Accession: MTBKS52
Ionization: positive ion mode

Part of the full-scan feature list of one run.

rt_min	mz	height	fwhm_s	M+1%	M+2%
9.44	139.988	5.3e1	11	-	-
9.44	171.995	2.1e1	3	-	-
9.44	113.015	1.7e1	8	-	-
9.44	114.070	7.1e0	3	-	-
9.44	112.961	1.8e1	5	-	-
9.44	133.931	4.1e0	4	-	-
9.46	169.980	3.4e1	7	-	-
9.47	186.963	8.2e1	11	-	-
9.47	102.088	7.1e0	6	-	-
9.48	172.995	1.5e1	5	-	-
9.48	142.963	9.0e0	4	-	-
9.48	110.516	5.8e0	7	-	-
9.49	100.509	3.5e1	20	-	-
9.49	330.256	1.3e1	4	-	-
9.50	467.271	3.9e1	3	-	-
9.50	258.894	3.3e1	8	-	-
9.50	145.934	1.6e1	5	-	-
9.55	154.994	3.8e1	4	-	-
9.55	115.967	3.4e1	3	-	-
9.55	117.969	1.1e1	3	-	-
9.56	241.890	3.5e1	4	-	-
9.57	126.965	1.4e1	10	-	-
9.57	199.991	1.0e1	3	-	-
9.58	114.086	3.3e0	6	-	-
9.59	314.293	8.1e0	3	-	-
9.61	110.016	3.8e1	4	-	-
9.61	101.069	1.2e1	3	-	-
9.61	137.971	8.1e0	9	-	-
9.63	159.975	1.6e1	3	-	-
9.66	176.978	1.2e1	7	-	-
9.66	171.159	6.1e0	9	-	-
9.66	114.066	5.3e0	4	-	-
9.66	101.505	4.1e0	4	-	-
9.66	143.960	2.8e1	8	-	-
9.66	165.992	1.5e1	3	-	-
9.66	102.030	7.1e0	5	-	-
9.68	101.069	1.0e1	6	-	-
9.69	111.520	2.7e1	11	-	-
9.70	449.268	3.8e1	9	-	-
9.70	112.516	1.2e1	4	-	-
9.70	370.835	5.1e0	6	-	-
9.70	100.964	4.1e0	5	-	-
9.71	159.969	1.8e1	4	-	-
9.71	113.022	1.3e1	4	-	-
9.71	195.121	3.0e0	3	-	-
9.71	100.011	8.0e0	3	-	-
9.72	139.987	4.0e1	12	-	-
9.72	199.993	1.5e1	4	-	-
9.72	170.982	5.1e0	6	-	-
9.73	147.966	9.4e0	4	-	-
9.73	178.998	6.1e0	9	-	-
9.74	182.980	3.3e1	8	-	-
9.75	128.954	9.3e1	36	-	-
9.75	539.208	1.4e1	5	-	-
9.75	102.023	3.0e0	4	-	-
9.76	137.990	1.1e1	5	-	-
9.77	467.279	4.4e1	7	-	-
9.77	113.016	1.8e1	2	-	-
9.77	124.964	7.1e0	4	-	-
9.78	131.972	7.1e0	4	-	-
9.80	110.019	4.8e1	11	-	-
9.81	114.012	6.1e0	4	-	-
9.81	100.963	5.1e0	8	-	-
9.82	178.982	7.1e0	5	-	-
9.82	125.987	7.1e0	5	-	-
9.83	184.988	3.0e1	4	-	-
9.85	115.967	3.1e1	4	-	-
9.85	176.987	8.1e0	3	-	-
9.86	303.889	1.6e1	5	-	-
9.86	101.500	3.0e0	3	-	-
9.87	159.969	1.7e1	5	-	-
9.88	141.962	9.1e1	11	-	-
9.88	114.972	1.5e1	4	-	-
9.88	243.896	1.6e1	5	-	-
9.88	144.986	1.0e1	8	-	-
9.89	125.969	8.1e0	5	-	-
9.89	256.889	7.8e0	6	-	-
9.90	115.971	3.0e1	4	-	-
9.91	313.272	2.6e1	6	-	-
9.91	146.986	5.1e0	4	-	-
9.92	144.986	1.0e1	8	-	-
9.92	137.991	7.1e0	3	-	-
9.93	126.965	1.3e1	4	-	-
9.93	127.968	7.1e0	5	-	-
9.94	117.960	1.4e1	7	-	-
9.94	286.893	9.1e0	4	-	-
9.95	149.966	8.1e0	5	-	-
9.95	101.502	6.7e0	4	-	-
9.96	100.509	3.8e1	20	-	-
9.96	156.989	2.0e1	7	-	-
9.96	538.190	1.7e1	8	-	-
9.97	449.265	4.2e1	7	-	-
9.98	112.954	2.0e1	5	-	-
9.98	163.986	1.1e1	4	-	-
9.98	201.012	8.1e0	3	-	-
9.99	143.957	2.5e1	2	-	-
9.99	137.957	3.0e0	7	-	-
9.99	184.991	3.6e1	6	-	-
9.99	239.888	7.1e0	3	-	-
9.99	153.013	6.1e0	5	-	-
10.00	140.960	1.1e1	10	-	-
10.01	467.275	5.9e1	8	-	-
10.01	468.314	1.0e1	4	-	-
10.01	101.510	9.1e0	4	-	-
10.01	313.900	5.1e0	4	-	-
10.02	186.958	7.1e1	4	-	-
10.02	111.523	3.3e1	6	-	-
10.02	137.957	3.0e0	7	-	-
10.03	145.928	1.0e1	5	-	-
10.04	139.990	5.4e1	12	-	-
10.04	101.068	9.1e0	4	-	-
10.04	415.215	8.9e1	5	-	-
10.04	169.979	2.8e1	11	-	-
10.04	416.198	1.7e1	2	-	-
10.04	117.962	1.5e1	7	-	-
10.05	110.021	5.1e1	4	-	-
10.05	144.980	1.0e1	7	-	-
10.05	149.949	7.4e0	4	-	-
10.05	461.277	7.1e0	4	-	-
10.06	186.965	7.4e1	9	-	-
10.06	446.258	5.5e1	5	-	-
10.06	102.035	4.1e0	4	-	-
10.07	303.876	1.5e1	5	-	-
10.07	539.180	7.1e0	4	-	-
10.07	110.522	5.1e0	4	-	-
10.08	449.269	3.3e1	6	-	-
10.09	113.015	1.9e1	17	-	-
10.09	213.890	1.4e1	8	-	-
10.09	101.506	5.1e0	4	-	-
10.10	111.519	2.7e1	8	-	-
10.10	138.969	4.1e0	5	-	-
10.11	138.980	1.0e1	5	-	-
10.11	185.991	6.1e0	6	-	-
10.12	100.507	4.5e1	10	-	-
10.12	109.524	5.1e0	5	-	-
10.13	143.958	3.3e1	4	-	-
10.14	155.000	2.8e1	6	-	-
10.14	112.968	2.3e1	5	-	-
10.14	137.984	8.7e0	6	-	-
10.15	100.510	3.8e1	6	-	-
10.15	115.965	3.8e1	13	-	-
10.15	126.974	1.3e1	3	-	-
10.15	119.089	6.1e0	5	-	-
10.16	182.985	2.8e1	4	-	-
10.16	140.997	2.6e1	5	-	-
10.16	109.524	5.1e0	5	-	-
10.18	187.981	8.2e0	4	-	-
10.18	139.025	8.1e0	6	-	-
10.19	141.959	6.2e1	4	-	-
10.19	171.999	2.1e1	4	-	-
10.20	156.973	1.9e1	6	-	-
10.20	112.960	1.6e1	5	-	-
10.21	111.979	2.7e1	14	-	-
10.22	139.992	5.8e1	19	-	-
10.22	164.006	5.1e0	5	-	-
10.23	313.272	1.0e1	5	-	-
10.23	176.971	1.0e1	6	-	-
10.23	139.028	7.4e0	5	-	-
10.25	149.136	9.1e0	5	-	-
10.26	102.030	4.1e0	5	-	-
10.26	184.987	3.9e1	6	-	-
10.26	135.121	3.3e1	4	-	-
10.27	109.103	3.0e0	7	-	-
10.29	137.975	1.4e1	4	-	-
10.30	368.634	1.6e1	2	-	-
10.31	303.885	1.2e1	5	-	-
10.31	695.407	8.8e1	4	-	-
10.31	111.984	3.5e1	5	-	-
10.31	188.964	5.1e0	5	-	-
10.32	135.123	1.4e1	3	-	-
10.33	159.965	1.8e1	3	-	-
10.33	112.518	1.6e1	6	-	-
10.33	766.243	5.1e0	4	-	-
10.34	126.959	8.1e0	10	-	-
10.34	171.151	6.9e0	4	-	-
10.35	100.505	3.6e1	12	-	-
10.36	141.963	9.4e1	10	-	-
10.36	154.994	3.3e1	4	-	-
10.37	381.263	8.9e1	7	-	-
10.38	114.976	1.2e1	5	-	-
10.39	115.969	2.7e1	4	-	-
10.39	137.979	8.1e0	4	-	-
10.40	112.519	2.1e1	10	-	-
10.40	117.966	1.2e1	3	-	-
10.40	149.029	8.1e0	3	-	-
10.41	335.259	5.7e1	4	-	-
10.41	184.990	4.7e1	3	-	-
10.41	182.981	3.3e1	5	-	-
10.41	102.091	8.1e0	5	-	-
10.42	477.272	6.7e1	5	-	-
10.42	145.954	1.6e1	9	-	-
10.42	143.963	2.7e1	7	-	-
10.43	159.971	2.1e1	4	-	-
10.43	1032.465	7.9e0	4	-	-
10.44	186.956	6.2e1	7	-	-
10.44	181.127	2.1e1	4	-	-
10.44	449.260	1.0e1	5	-	-
10.45	113.019	1.8e1	7	-	-
10.45	176.965	1.4e1	4	-	-
10.45	170.984	1.0e1	4	-	-
